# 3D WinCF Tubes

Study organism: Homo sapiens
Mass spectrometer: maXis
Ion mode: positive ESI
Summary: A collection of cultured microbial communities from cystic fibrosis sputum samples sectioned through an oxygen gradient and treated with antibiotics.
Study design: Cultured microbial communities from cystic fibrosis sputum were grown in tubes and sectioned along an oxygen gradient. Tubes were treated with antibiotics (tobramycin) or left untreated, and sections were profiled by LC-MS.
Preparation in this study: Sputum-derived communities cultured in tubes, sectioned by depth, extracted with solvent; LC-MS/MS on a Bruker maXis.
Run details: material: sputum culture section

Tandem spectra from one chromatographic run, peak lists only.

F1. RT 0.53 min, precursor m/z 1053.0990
mz_array = { 132.098, 136.056, 138.089, 170.059, 174.996, 220.028, 221.038, 295.065, 362.112, 922.008, 922.111, 923.013, 924.025 };
intensity_array = { 163, 48, 72, 65, 53, 50, 84, 74, 76, 999, 82, 146, 67 };

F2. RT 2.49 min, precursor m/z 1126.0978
mz_array = { 126.046, 187.953, 188.068, 189.071, 192.988, 198.111, 200.139, 205.094, 206.098, 332.084, 562.186, 694.644, 881.497, 922.018 };
intensity_array = { 128, 128, 548, 245, 115, 124, 113, 999, 219, 126, 158, 132, 134, 232 };

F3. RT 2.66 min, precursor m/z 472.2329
mz_array = { 81.033, 102.049, 116.065, 127.047, 129.100, 136.056, 143.076, 155.043, 161.057, 189.084, 190.084, 203.834, 373.254, 384.201 };
intensity_array = { 157, 143, 147, 212, 143, 172, 131, 247, 194, 999, 149, 141, 139, 161 };

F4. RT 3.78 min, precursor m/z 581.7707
mz_array = { 118.088, 159.095, 185.159, 203.096, 205.099, 214.133, 244.008, 247.104, 341.182, 404.738, 433.204, 456.224, 465.240, 518.156 };
intensity_array = { 203, 159, 187, 999, 156, 152, 170, 163, 173, 180, 222, 152, 147, 156 };

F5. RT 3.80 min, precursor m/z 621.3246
mz_array = { 86.091, 120.078, 258.141, 263.100, 286.138, 320.124, 321.135, 387.204, 388.177, 388.205, 399.224, 405.216, 406.212, 433.208 };
intensity_array = { 251, 854, 375, 622, 270, 999, 230, 254, 240, 209, 209, 643, 247, 266 };

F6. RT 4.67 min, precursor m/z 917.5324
mz_array = { 132.986, 134.997, 233.158, 249.127, 300.154, 326.165, 411.267, 439.266, 510.320, 538.326, 738.432, 799.025, 804.445, 917.535 };
intensity_array = { 380, 380, 424, 357, 435, 374, 374, 469, 597, 999, 340, 447, 340, 547 };

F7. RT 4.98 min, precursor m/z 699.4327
mz_array = { 150.889, 156.073, 351.182, 353.231, 354.227, 369.193, 370.192, 370.233, 373.158, 387.205, 388.300, 392.976, 585.365, 699.425 };
intensity_array = { 142, 145, 227, 152, 232, 999, 138, 275, 166, 622, 133, 135, 152, 236 };

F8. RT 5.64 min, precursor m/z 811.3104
mz_array = { 134.025, 134.999, 184.067, 226.923, 243.127, 273.002, 349.712, 409.156, 424.986, 425.134, 426.142, 427.137, 501.078, 674.347 };
intensity_array = { 118, 99, 158, 94, 107, 94, 109, 115, 107, 999, 321, 259, 96, 89 };

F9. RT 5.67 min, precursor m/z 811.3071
mz_array = { 132.986, 166.153, 204.198, 227.169, 231.096, 286.319, 312.991, 334.717, 425.135, 426.136, 427.132, 454.225, 525.742, 760.747 };
intensity_array = { 71, 73, 66, 67, 64, 84, 67, 67, 999, 196, 170, 82, 66, 70 };

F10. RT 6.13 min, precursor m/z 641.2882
mz_array = { 119.077, 203.976, 224.135, 230.143, 233.072, 242.076, 300.110, 301.114, 367.145, 416.225, 434.190, 434.686, 437.191, 438.173 };
intensity_array = { 155, 112, 161, 190, 321, 115, 670, 171, 999, 120, 259, 117, 128, 187 };

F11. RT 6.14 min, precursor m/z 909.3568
mz_array = { 136.004, 227.082, 254.015, 434.178, 435.734, 437.193, 438.197, 438.258, 439.203, 453.133, 491.137, 495.155, 497.153, 499.162 };
intensity_array = { 52, 55, 54, 62, 57, 999, 400, 65, 60, 53, 123, 125, 79, 250 };

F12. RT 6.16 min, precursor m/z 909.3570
mz_array = { 147.061, 380.250, 415.216, 437.191, 437.261, 438.198, 490.143, 491.135, 492.138, 495.148, 497.147, 499.160, 509.150, 629.571 };
intensity_array = { 55, 73, 68, 999, 63, 214, 108, 107, 155, 124, 68, 188, 89, 56 };

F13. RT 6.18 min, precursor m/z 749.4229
mz_array = { 109.101, 120.084, 134.997, 135.085, 151.104, 184.070, 246.093, 416.226, 437.191, 438.197, 439.188, 453.652, 605.540, 606.553 };
intensity_array = { 110, 114, 102, 109, 101, 130, 114, 110, 999, 210, 148, 112, 154, 115 };

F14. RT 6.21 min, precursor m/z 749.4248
mz_array = { 137.073, 184.070, 272.244, 275.197, 334.291, 335.219, 416.230, 427.995, 434.107, 437.192, 438.197, 453.174, 467.530, 511.118 };
intensity_array = { 93, 85, 93, 91, 89, 126, 89, 85, 97, 999, 217, 111, 95, 106 };

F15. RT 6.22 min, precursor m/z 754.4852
mz_array = { 184.071, 184.107, 185.070, 212.128, 244.906, 296.998, 342.993, 437.192, 438.192, 439.202, 453.170, 536.346, 649.036, 693.089 };
intensity_array = { 208, 103, 97, 78, 91, 78, 101, 999, 884, 215, 191, 82, 80, 86 };

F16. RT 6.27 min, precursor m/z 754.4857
mz_array = { 84.074, 184.072, 184.104, 249.812, 311.126, 331.777, 437.191, 438.194, 439.211, 473.874, 476.062, 518.995, 535.822, 612.063 };
intensity_array = { 111, 801, 121, 108, 121, 130, 999, 475, 118, 101, 111, 111, 108, 108 };

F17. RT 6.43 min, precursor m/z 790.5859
mz_array = { 104.102, 117.088, 135.113, 175.128, 184.071, 185.076, 217.108, 291.206, 512.729, 605.546, 607.552, 703.823, 725.531, 787.596 };
intensity_array = { 100, 202, 110, 168, 999, 94, 85, 89, 86, 94, 122, 88, 89, 118 };

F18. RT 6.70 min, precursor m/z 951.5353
mz_array = { 104.102, 184.072, 257.091, 350.054, 371.870, 476.272, 477.264, 496.165, 496.340, 496.398, 497.344, 497.405, 498.255, 499.268 };
intensity_array = { 138, 281, 157, 126, 133, 236, 171, 129, 878, 180, 192, 131, 999, 342 };

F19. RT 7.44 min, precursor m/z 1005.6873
mz_array = { 104.102, 132.096, 184.067, 233.926, 506.356, 524.370, 525.376, 526.369, 527.310, 546.220, 546.346, 547.356, 677.308, 870.456 };
intensity_array = { 146, 102, 215, 146, 96, 999, 555, 176, 96, 104, 144, 107, 104, 105 };

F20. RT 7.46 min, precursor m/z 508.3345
mz_array = { 102.921, 116.068, 147.077, 243.128, 301.136, 324.660, 336.321, 367.316, 367.405, 368.326, 447.192, 462.267, 505.305, 508.339 };
intensity_array = { 252, 231, 277, 277, 299, 267, 313, 999, 359, 274, 263, 412, 252, 459 };

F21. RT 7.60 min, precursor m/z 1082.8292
mz_array = { 362.272, 576.478, 589.302, 689.202, 721.484, 723.486, 725.419, 779.397, 780.553, 781.556, 782.562, 783.573, 784.567, 786.523 };
intensity_array = { 89, 89, 89, 89, 106, 92, 106, 96, 546, 272, 999, 493, 146, 100 };

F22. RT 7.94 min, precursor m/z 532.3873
mz_array = { 134.032, 184.071, 185.071, 194.097, 195.009, 221.983, 287.066, 289.053, 293.089, 317.137, 322.955, 369.331, 370.339, 532.391 };
intensity_array = { 290, 357, 285, 251, 261, 333, 261, 347, 270, 319, 270, 381, 280, 999 };

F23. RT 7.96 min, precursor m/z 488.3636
mz_array = { 101.066, 109.100, 151.141, 161.052, 185.079, 204.065, 215.885, 358.258, 376.184, 402.300, 407.323, 471.295, 482.835, 488.365 };
intensity_array = { 181, 220, 209, 241, 202, 184, 212, 191, 280, 184, 184, 209, 209, 999 };

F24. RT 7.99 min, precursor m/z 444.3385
mz_array = { 115.091, 122.107, 128.069, 152.015, 204.192, 276.915, 277.173, 283.252, 284.994, 302.107, 329.276, 354.288, 417.171, 444.338 };
intensity_array = { 244, 361, 220, 244, 267, 244, 249, 305, 230, 220, 216, 291, 225, 999 };

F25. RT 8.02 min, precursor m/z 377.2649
mz_array = { 89.055, 91.051, 92.047, 95.085, 97.059, 103.120, 123.113, 143.081, 182.081, 196.088, 200.071, 214.098, 228.113, 252.288 };
intensity_array = { 614, 559, 586, 559, 578, 541, 495, 513, 999, 541, 623, 568, 504, 651 };

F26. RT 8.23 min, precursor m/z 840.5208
mz_array = { 86.089, 184.071, 185.075, 331.205, 577.525, 578.520, 579.537, 723.487, 724.486, 780.554, 781.545, 782.559, 783.564, 840.526 };
intensity_array = { 142, 999, 211, 160, 155, 217, 213, 281, 170, 225, 259, 489, 201, 175 };

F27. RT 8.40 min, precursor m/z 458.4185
mz_array = { 98.094, 121.098, 135.108, 156.135, 174.143, 175.155, 189.026, 267.310, 270.233, 296.327, 341.293, 358.408, 373.308, 456.209 };
intensity_array = { 446, 427, 383, 603, 999, 358, 371, 415, 371, 364, 371, 371, 358, 440 };

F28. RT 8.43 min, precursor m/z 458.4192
mz_array = { 93.067, 107.043, 114.086, 133.080, 147.073, 150.121, 152.049, 155.012, 157.098, 176.053, 261.126, 325.312, 343.236, 439.375 };
intensity_array = { 841, 578, 746, 736, 547, 547, 652, 662, 631, 547, 673, 999, 610, 599 };

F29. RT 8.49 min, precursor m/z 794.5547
mz_array = { 140.063, 184.070, 186.072, 266.252, 341.295, 535.429, 599.518, 605.550, 606.550, 617.520, 618.528, 635.515, 636.644, 791.615 };
intensity_array = { 216, 999, 330, 191, 197, 380, 180, 380, 225, 157, 191, 174, 168, 191 };

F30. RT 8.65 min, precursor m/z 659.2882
mz_array = { 112.104, 155.109, 190.165, 258.815, 262.223, 323.182, 353.279, 391.166, 582.247, 583.247, 638.300, 639.309, 644.957, 659.288 };
intensity_array = { 58, 54, 53, 66, 61, 81, 70, 81, 69, 149, 67, 140, 50, 999 };

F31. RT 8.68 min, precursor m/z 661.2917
mz_array = { 154.118, 172.109, 184.071, 185.074, 292.113, 319.172, 325.195, 365.158, 379.281, 649.727, 658.742, 659.289, 659.394, 661.291 };
intensity_array = { 39, 34, 34, 35, 34, 34, 39, 32, 38, 39, 34, 999, 37, 121 };

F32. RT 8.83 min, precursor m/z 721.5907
mz_array = { 86.093, 97.059, 184.071, 239.237, 265.253, 282.273, 308.294, 450.259, 576.498, 577.515, 578.524, 579.528, 605.556, 627.521 };
intensity_array = { 56, 54, 999, 96, 52, 69, 52, 49, 63, 310, 146, 107, 106, 52 };

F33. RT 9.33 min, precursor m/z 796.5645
mz_array = { 86.093, 146.976, 184.072, 340.982, 411.368, 431.209, 462.355, 519.475, 527.309, 607.546, 653.553, 782.561, 794.554, 794.610 };
intensity_array = { 92, 407, 999, 98, 94, 107, 108, 107, 96, 111, 119, 126, 137, 119 };

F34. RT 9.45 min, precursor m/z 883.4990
mz_array = { 184.073, 208.120, 218.913, 268.002, 283.017, 305.979, 306.986, 416.183, 492.382, 603.541, 605.539, 606.554, 627.533, 782.558 };
intensity_array = { 223, 184, 184, 184, 287, 999, 248, 198, 193, 441, 229, 218, 181, 193 };

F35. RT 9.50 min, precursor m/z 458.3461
mz_array = { 109.061, 110.063, 125.066, 137.056, 141.051, 153.050, 159.068, 181.048, 181.077, 183.048, 199.058, 213.160, 255.129, 256.253 };
intensity_array = { 527, 121, 182, 171, 502, 357, 113, 999, 142, 165, 209, 142, 173, 130 };

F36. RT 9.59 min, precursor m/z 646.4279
mz_array = { 223.091, 234.147, 241.104, 283.115, 320.144, 353.232, 474.287, 534.306, 584.394, 585.396, 586.411, 629.486, 644.414, 646.425 };
intensity_array = { 220, 230, 600, 353, 302, 156, 230, 184, 173, 184, 163, 177, 693, 999 };

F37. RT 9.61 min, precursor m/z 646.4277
mz_array = { 124.079, 128.061, 223.093, 234.146, 261.129, 274.141, 320.150, 375.239, 535.320, 584.393, 586.406, 643.535, 644.413, 646.429 };
intensity_array = { 130, 115, 133, 247, 120, 177, 218, 117, 124, 157, 271, 117, 999, 905 };

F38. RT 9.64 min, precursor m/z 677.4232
mz_array = { 236.119, 280.084, 387.025, 437.461, 505.270, 506.274, 506.301, 565.303, 585.433, 607.400, 617.407, 618.399, 674.464, 677.424 };
intensity_array = { 92, 91, 98, 104, 108, 107, 88, 99, 102, 106, 453, 248, 123, 999 };

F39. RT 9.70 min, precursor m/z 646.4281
mz_array = { 180.109, 205.085, 223.095, 234.148, 262.140, 278.135, 280.150, 282.152, 396.274, 456.298, 474.280, 586.410, 644.413, 646.427 };
intensity_array = { 113, 154, 215, 145, 219, 172, 112, 123, 123, 173, 187, 407, 175, 999 };

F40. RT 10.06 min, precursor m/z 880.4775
mz_array = { 181.028, 192.004, 267.997, 303.983, 305.979, 306.979, 307.023, 506.496, 535.339, 565.270, 585.246, 603.536, 880.468, 880.487 };
intensity_array = { 138, 155, 142, 181, 999, 465, 146, 144, 142, 142, 181, 153, 372, 435 };

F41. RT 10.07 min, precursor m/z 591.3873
mz_array = { 181.079, 193.047, 211.055, 285.133, 310.313, 327.331, 332.147, 408.178, 454.322, 479.258, 480.260, 588.571, 589.408, 591.383 };
intensity_array = { 84, 121, 157, 96, 123, 157, 99, 91, 87, 170, 122, 101, 189, 999 };

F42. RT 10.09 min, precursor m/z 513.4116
mz_array = { 114.049, 178.154, 212.893, 221.154, 248.175, 283.262, 381.810, 431.887, 442.360, 477.047, 484.352, 511.388, 511.438, 513.412 };
intensity_array = { 50, 67, 60, 73, 53, 118, 107, 60, 56, 57, 52, 98, 60, 999 };

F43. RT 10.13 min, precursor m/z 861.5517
mz_array = { 184.067, 265.992, 415.170, 416.175, 471.237, 472.237, 527.300, 528.298, 563.217, 581.240, 637.293, 639.319, 675.361, 861.552 };
intensity_array = { 206, 208, 639, 312, 924, 219, 999, 293, 404, 354, 254, 244, 250, 293 };

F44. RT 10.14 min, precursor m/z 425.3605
mz_array = { 97.882, 98.090, 128.978, 149.131, 192.006, 210.112, 251.953, 286.106, 302.297, 325.155, 330.182, 335.371, 383.163, 425.356 };
intensity_array = { 87, 79, 85, 96, 124, 66, 72, 64, 78, 95, 64, 73, 61, 999 };

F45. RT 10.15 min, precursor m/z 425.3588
mz_array = { 101.068, 102.049, 107.072, 151.170, 177.160, 274.140, 315.168, 315.680, 337.223, 348.119, 384.179, 422.355, 423.238, 425.359 };
intensity_array = { 74, 92, 74, 95, 70, 70, 73, 84, 77, 93, 76, 74, 82, 999 };

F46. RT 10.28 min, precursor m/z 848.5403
mz_array = { 86.093, 166.111, 184.070, 577.513, 597.487, 661.607, 721.475, 722.485, 724.616, 780.545, 781.553, 782.566, 845.614, 846.620 };
intensity_array = { 365, 214, 584, 204, 252, 294, 418, 214, 262, 999, 556, 440, 267, 229 };

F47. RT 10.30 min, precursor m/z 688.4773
mz_array = { 205.086, 233.080, 251.088, 252.094, 269.100, 308.144, 325.161, 516.326, 628.462, 631.421, 632.420, 632.450, 686.465, 688.474 };
intensity_array = { 120, 135, 674, 168, 624, 242, 186, 104, 218, 177, 124, 130, 461, 999 };

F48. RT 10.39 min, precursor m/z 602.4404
mz_array = { 161.057, 179.071, 207.064, 225.074, 226.074, 281.137, 337.203, 378.192, 411.272, 433.253, 490.314, 493.277, 545.383, 602.438 };
intensity_array = { 138, 88, 281, 999, 150, 145, 80, 90, 78, 171, 243, 166, 283, 873 };

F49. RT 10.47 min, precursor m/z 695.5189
mz_array = { 101.068, 215.252, 266.281, 274.141, 284.120, 292.149, 302.134, 320.147, 321.150, 364.242, 377.229, 693.501, 693.570, 693.615 };
intensity_array = { 106, 97, 106, 269, 127, 142, 250, 999, 239, 104, 180, 136, 164, 98 };

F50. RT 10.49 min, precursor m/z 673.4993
mz_array = { 114.136, 119.081, 184.106, 218.922, 239.053, 247.153, 320.146, 335.223, 391.241, 506.340, 519.371, 669.437, 671.488, 673.503 };
intensity_array = { 180, 163, 173, 175, 195, 192, 200, 296, 261, 239, 185, 170, 368, 999 };

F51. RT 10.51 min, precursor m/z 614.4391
mz_array = { 101.064, 118.090, 139.103, 176.138, 244.173, 248.153, 249.219, 250.180, 390.185, 445.707, 502.313, 503.310, 504.304, 614.434 };
intensity_array = { 129, 88, 68, 75, 82, 75, 70, 82, 189, 75, 434, 150, 87, 999 };

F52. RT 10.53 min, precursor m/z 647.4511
mz_array = { 119.081, 121.098, 135.095, 209.079, 222.780, 227.211, 252.263, 264.267, 333.198, 423.194, 441.219, 535.331, 590.108, 647.445 };
intensity_array = { 73, 94, 75, 95, 88, 82, 132, 300, 82, 69, 93, 152, 70, 999 };

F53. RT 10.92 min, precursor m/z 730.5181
mz_array = { 157.123, 165.160, 184.069, 237.078, 280.088, 297.095, 353.159, 354.167, 409.223, 409.295, 465.286, 591.526, 728.512, 730.523 };
intensity_array = { 285, 304, 898, 402, 267, 691, 999, 297, 454, 315, 398, 334, 398, 541 };

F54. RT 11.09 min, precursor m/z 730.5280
mz_array = { 98.984, 184.071, 233.080, 233.113, 239.089, 251.091, 261.074, 279.086, 294.125, 307.155, 317.140, 353.165, 391.286, 730.525 };
intensity_array = { 208, 999, 331, 225, 240, 277, 356, 757, 430, 205, 270, 213, 247, 673 };

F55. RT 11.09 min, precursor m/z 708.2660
mz_array = { 263.945, 299.022, 307.160, 651.210, 652.209, 653.232, 667.239, 668.237, 669.234, 670.249, 672.249, 686.243, 705.515, 706.475 };
intensity_array = { 103, 117, 114, 143, 111, 105, 999, 510, 942, 186, 151, 111, 131, 105 };

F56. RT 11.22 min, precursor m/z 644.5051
mz_array = { 123.115, 191.069, 193.048, 195.059, 211.059, 213.073, 235.054, 253.066, 325.192, 423.191, 535.321, 536.335, 607.424, 641.584 };
intensity_array = { 252, 332, 252, 684, 456, 999, 505, 474, 370, 363, 446, 273, 242, 259 };

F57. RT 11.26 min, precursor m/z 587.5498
mz_array = { 82.977, 90.975, 145.079, 147.016, 161.139, 170.040, 184.983, 185.892, 213.005, 227.131, 467.748, 481.262, 572.589, 587.553 };
intensity_array = { 77, 63, 77, 63, 80, 70, 80, 85, 67, 67, 61, 84, 75, 999 };

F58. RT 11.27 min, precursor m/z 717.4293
mz_array = { 134.032, 184.073, 195.008, 228.151, 291.884, 351.210, 441.218, 462.274, 497.281, 498.287, 499.288, 575.561, 657.507, 717.425 };
intensity_array = { 114, 170, 106, 99, 103, 116, 179, 100, 999, 276, 99, 111, 197, 248 };

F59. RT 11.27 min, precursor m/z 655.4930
mz_array = { 158.961, 159.134, 179.141, 213.829, 252.280, 253.925, 282.285, 347.976, 389.260, 406.219, 423.241, 485.252, 544.372, 655.491 };
intensity_array = { 105, 120, 111, 101, 117, 117, 103, 138, 107, 107, 115, 115, 113, 999 };

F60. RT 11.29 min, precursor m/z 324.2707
mz_array = { 99.009, 100.019, 108.066, 112.021, 117.038, 126.031, 159.061, 167.056, 184.110, 196.114, 254.126, 269.111, 282.137, 324.271 };
intensity_array = { 104, 135, 100, 172, 113, 123, 113, 127, 133, 145, 115, 131, 147, 999 };

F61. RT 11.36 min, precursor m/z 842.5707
mz_array = { 87.973, 116.078, 146.991, 153.102, 173.098, 229.132, 305.982, 364.182, 368.324, 780.533, 783.543, 783.585, 840.521, 842.572 };
intensity_array = { 148, 146, 150, 127, 144, 148, 137, 146, 135, 167, 165, 131, 177, 999 };

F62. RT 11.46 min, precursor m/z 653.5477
mz_array = { 133.061, 179.067, 189.052, 192.140, 197.080, 207.063, 225.074, 226.078, 243.084, 244.093, 264.120, 265.126, 282.134, 355.212 };
intensity_array = { 60, 118, 175, 60, 67, 172, 999, 91, 230, 51, 134, 98, 48, 126 };

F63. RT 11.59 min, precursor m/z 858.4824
mz_array = { 103.050, 119.081, 120.086, 133.064, 135.075, 229.118, 295.116, 413.213, 427.249, 428.250, 429.255, 573.304, 574.317, 843.460 };
intensity_array = { 129, 558, 146, 193, 160, 167, 157, 207, 999, 472, 214, 272, 151, 160 };

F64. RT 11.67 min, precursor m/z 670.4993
mz_array = { 168.054, 171.082, 239.086, 290.975, 321.199, 324.320, 409.310, 413.217, 446.252, 558.380, 559.381, 604.448, 629.352, 670.501 };
intensity_array = { 112, 107, 164, 93, 116, 128, 102, 96, 161, 353, 360, 93, 105, 999 };

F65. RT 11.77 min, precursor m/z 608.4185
mz_array = { 169.125, 297.962, 299.305, 308.017, 310.310, 317.049, 322.976, 394.207, 450.179, 480.292, 504.998, 551.423, 564.297, 608.426 };
intensity_array = { 137, 109, 119, 111, 165, 100, 96, 113, 109, 102, 102, 113, 100, 999 };

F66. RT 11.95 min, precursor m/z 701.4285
mz_array = { 177.115, 316.182, 334.870, 373.244, 540.882, 576.488, 631.472, 645.367, 645.580, 646.373, 646.496, 698.444, 699.001, 699.595 };
intensity_array = { 77, 87, 95, 69, 82, 114, 69, 999, 77, 401, 68, 72, 82, 75 };

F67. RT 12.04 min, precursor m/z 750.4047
mz_array = { 123.078, 137.131, 184.068, 288.010, 293.126, 453.344, 589.543, 606.552, 707.515, 709.374, 710.382, 711.369, 712.382, 747.600 };
intensity_array = { 152, 138, 248, 157, 157, 166, 150, 204, 185, 999, 201, 356, 168, 187 };

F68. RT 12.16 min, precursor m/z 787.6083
mz_array = { 86.090, 87.098, 124.083, 124.996, 127.122, 145.998, 184.071, 185.073, 205.114, 463.235, 649.520, 785.577, 785.622, 787.604 };
intensity_array = { 75, 70, 69, 109, 77, 74, 999, 100, 69, 77, 123, 93, 103, 179 };

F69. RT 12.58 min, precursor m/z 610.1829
mz_array = { 158.963, 239.093, 266.996, 267.990, 281.048, 282.043, 283.061, 285.008, 299.062, 355.069, 356.070, 357.066, 416.042, 422.000 };
intensity_array = { 219, 616, 252, 206, 506, 248, 210, 430, 344, 999, 784, 298, 305, 217 };

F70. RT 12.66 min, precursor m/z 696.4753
mz_array = { 158.966, 162.994, 181.044, 191.071, 216.921, 253.070, 415.817, 537.721, 560.502, 560.609, 561.505, 562.507, 640.512, 694.633 };
intensity_array = { 96, 96, 105, 108, 93, 165, 98, 89, 999, 92, 706, 170, 111, 168 };

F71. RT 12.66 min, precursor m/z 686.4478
mz_array = { 149.016, 157.109, 163.057, 176.066, 195.068, 197.072, 227.200, 235.097, 254.266, 560.502, 561.506, 563.502, 577.373, 686.447 };
intensity_array = { 103, 103, 117, 108, 117, 106, 115, 115, 108, 999, 252, 144, 153, 142 };

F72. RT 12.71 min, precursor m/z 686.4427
mz_array = { 153.075, 169.081, 211.925, 265.153, 288.870, 289.005, 318.206, 347.262, 370.345, 399.221, 412.712, 560.498, 561.496, 562.497 };
intensity_array = { 101, 143, 110, 111, 90, 96, 104, 101, 97, 117, 97, 999, 432, 216 };

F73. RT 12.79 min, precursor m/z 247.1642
mz_array = { 77.032, 98.077, 107.058, 121.059, 124.083, 125.086, 136.083, 147.088, 159.090, 165.111, 184.112, 190.045, 204.119, 206.066 };
intensity_array = { 86, 95, 126, 107, 999, 86, 87, 101, 87, 115, 111, 109, 84, 105 };

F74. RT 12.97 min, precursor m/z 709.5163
mz_array = { 185.128, 274.988, 394.221, 439.203, 495.268, 496.269, 551.329, 552.332, 607.392, 608.395, 609.399, 663.457, 664.456, 665.467 };
intensity_array = { 133, 124, 114, 121, 669, 165, 999, 451, 856, 446, 131, 708, 235, 216 };

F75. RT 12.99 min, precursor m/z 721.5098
mz_array = { 125.127, 137.132, 156.149, 184.073, 185.068, 311.261, 366.007, 458.814, 551.322, 553.333, 605.554, 607.383, 663.450, 685.438 };
intensity_array = { 91, 87, 88, 218, 94, 100, 87, 86, 231, 84, 196, 131, 115, 999 };

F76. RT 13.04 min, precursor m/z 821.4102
mz_array = { 97.071, 156.109, 158.092, 158.958, 161.103, 162.012, 163.094, 178.104, 184.072, 353.324, 613.963, 685.435, 685.496, 686.436 };
intensity_array = { 113, 256, 117, 105, 105, 125, 177, 105, 187, 120, 112, 999, 144, 192 };
